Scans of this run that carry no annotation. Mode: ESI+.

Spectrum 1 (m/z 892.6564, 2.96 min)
-----
875.6411 : 100
867.8550 : 5
855.6110 : 9
845.3700 : 4
833.0270 : 4
831.7630 : 5
824.4380 : 5
787.4950 : 5
743.6230 : 7
679.6740 : 4
642.0740 : 6
593.4650 : 6
567.1940 : 7
551.2230 : 12
435.4850 : 6
431.7430 : 5
329.0350 : 10
285.2520 : 9
-----

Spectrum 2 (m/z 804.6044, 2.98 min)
-----
787.6280 : 84
787.2531 : 6
743.6421 : 6
529.4581 : 6
441.2050 : 5
417.8900 : 4
353.2200 : 7
329.2920 : 12
309.2830 : 6
285.1960 : 35
281.2201 : 5
263.1460 : 7
221.0730 : 9
177.0750 : 23
161.1110 : 11
133.0360 : 71
117.1011 : 8
89.0421 : 100
-----

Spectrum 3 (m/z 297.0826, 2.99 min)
-----
283.0110 : 7
280.9741 : 100
267.1001 : 11
265.8620 : 8
265.1050 : 8
214.9541 : 6
207.0921 : 3
131.0090 : 4
125.0670 : 4
109.1281 : 13
80.9800 : 5
-----

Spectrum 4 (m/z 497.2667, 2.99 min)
-----
488.3370 : 11
480.4091 : 100
479.6680 : 11
469.2931 : 5
466.2810 : 10
465.6860 : 5
457.3330 : 6
452.3841 : 33
451.4540 : 12
451.0800 : 7
438.8390 : 6
429.1170 : 11
428.7740 : 16
370.1300 : 7
361.0211 : 6
307.8790 : 6
288.9250 : 10
283.2780 : 13
-----

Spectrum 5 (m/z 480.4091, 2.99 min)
-----
369.2800 : 28
177.0660 : 57
122.1530 : 77
105.1370 : 42
89.0760 : 100
86.0371 : 44
72.9920 : 53
-----

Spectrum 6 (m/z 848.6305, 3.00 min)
-----
832.5210 : 5
832.1510 : 6
831.6320 : 20
830.9970 : 10
370.8800 : 5
355.2951 : 12
329.2150 : 6
295.0820 : 6
285.2291 : 16
284.2790 : 6
267.1700 : 6
225.2221 : 5
221.0840 : 8
183.9960 : 4
177.0031 : 29
133.1050 : 100
112.9641 : 10
111.1410 : 6
-----

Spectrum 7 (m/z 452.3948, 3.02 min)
-----
435.3560 : 92
421.4050 : 34
417.1450 : 10
407.4211 : 83
384.9831 : 8
363.3050 : 8
317.2780 : 14
301.2700 : 25
248.7871 : 7
239.1070 : 100
227.0360 : 18
177.1751 : 9
162.9561 : 14
148.9590 : 16
133.0940 : 69
89.0590 : 44
85.1050 : 14
69.0091 : 14
-----

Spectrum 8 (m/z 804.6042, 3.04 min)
-----
788.0760 : 8
787.6260 : 52
668.8120 : 6
611.5450 : 6
591.3630 : 7
503.3720 : 12
464.8460 : 4
399.0911 : 5
353.3751 : 5
285.3221 : 30
220.9130 : 9
177.1270 : 26
160.8830 : 4
135.0850 : 6
133.0520 : 98
131.0331 : 5
117.0060 : 9
89.0311 : 100
-----

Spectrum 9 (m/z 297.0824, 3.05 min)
-----
282.9691 : 11
281.0710 : 100
279.1690 : 8
265.0330 : 5
247.2140 : 3
237.2690 : 4
226.9270 : 7
220.1020 : 4
178.1050 : 6
163.1690 : 4
153.1651 : 7
136.8810 : 3
109.0370 : 6
90.9430 : 4
85.0810 : 7
-----

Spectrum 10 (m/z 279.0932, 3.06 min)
-----
261.0670 : 14
251.0240 : 100
243.1310 : 11
238.3030 : 8
232.8991 : 9
227.9071 : 18
223.0780 : 95
219.0780 : 45
203.0530 : 8
200.9450 : 47
195.9180 : 11
195.2041 : 16
192.9190 : 9
175.2170 : 11
166.8940 : 10
164.8500 : 11
148.9800 : 63
56.9840 : 18
-----

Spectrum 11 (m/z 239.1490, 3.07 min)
-----
221.0840 : 4
194.0640 : 8
185.9170 : 6
178.0710 : 10
163.0700 : 7
151.1310 : 8
133.1211 : 33
105.0240 : 7
90.8660 : 9
89.1080 : 100
81.0390 : 9
73.0230 : 5
66.9270 : 22
-----

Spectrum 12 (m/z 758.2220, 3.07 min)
-----
503.1070 : 36
502.8060 : 26
429.4930 : 16
429.1480 : 60
415.0500 : 38
414.7430 : 16
358.8700 : 58
355.2250 : 31
340.9910 : 29
316.8300 : 14
299.0560 : 100
281.1060 : 43
225.2320 : 22
224.9000 : 14
221.1360 : 29
184.0040 : 37
166.8621 : 14
148.8801 : 13
-----

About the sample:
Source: Komagataella phaffii
Instrument: Orbitrap ID-X
Method: reverse phase, positive mode, MSn (MS3) on Orbitrap ID-X
Material: yeast cells
Data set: Komagataella phaffii lipids RP IDX
Repository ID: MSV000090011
